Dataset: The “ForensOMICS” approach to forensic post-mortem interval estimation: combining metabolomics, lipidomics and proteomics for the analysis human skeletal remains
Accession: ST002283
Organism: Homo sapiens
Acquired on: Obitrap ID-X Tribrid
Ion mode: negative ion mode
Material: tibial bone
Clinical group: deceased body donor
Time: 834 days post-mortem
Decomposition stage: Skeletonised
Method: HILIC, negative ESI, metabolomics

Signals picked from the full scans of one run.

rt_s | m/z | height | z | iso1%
230 | 807.476 | 3.3e4 | - | -
231 | 761.540 | 5.2e4 | - | -
231 | 650.490 | 3.1e4 | - | -
231 | 605.439 | 2.8e4 | - | -
231 | 650.534 | 4.8e4 | - | -
231 | 495.336 | 4.4e4 | 1 | 52
232 | 458.361 | 3.6e4 | - | -
232 | 853.588 | 3.6e4 | 1 | 69
233 | 739.513 | 7.9e4 | - | -
233 | 461.300 | 1.6e5 | 1 | 35
233 | 411.382 | 1.5e5 | 1 | 30
233 | 558.286 | 1.1e5 | 1 | 47
233 | 576.341 | 1.1e5 | 1 | 38
233 | 748.519 | 7.5e4 | - | -
233 | 517.341 | 5.0e4 | - | -
233 | 864.519 | 4.9e4 | - | -
233 | 512.297 | 4.1e4 | - | -
233 | 404.234 | 4.0e4 | - | -
233 | 663.503 | 3.2e4 | - | -
234 | 566.245 | 1.4e5 | 1 | 37
234 | 1073.604 | 8.4e4 | 1 | 74
234 | 382.273 | 7.7e4 | 1 | 26
234 | 1083.632 | 6.3e4 | 1 | 80
234 | 1099.621 | 3.3e4 | - | -
234 | 1197.608 | 3.0e4 | 1 | 64
235 | 452.268 | 1.0e5 | 1 | 41
235 | 442.239 | 7.4e4 | 1 | 27
235 | 482.250 | 5.8e4 | 1 | 29
235 | 434.281 | 4.3e4 | - | -
235 | 549.322 | 3.8e4 | - | -
235 | 528.240 | 5.9e4 | 1 | 46
235 | 1100.624 | 4.6e4 | 1 | 64
235 | 829.710 | 4.1e4 | - | -
235 | 693.492 | 3.4e4 | - | -
235 | 409.366 | 3.2e4 | - | -
235 | 697.407 | 3.0e4 | - | -
235 | 1047.861 | 2.9e4 | - | -
236 | 1149.589 | 1.2e5 | 1 | 83
236 | 715.625 | 6.6e4 | 1 | 55
236 | 484.378 | 6.2e4 | 1 | 37
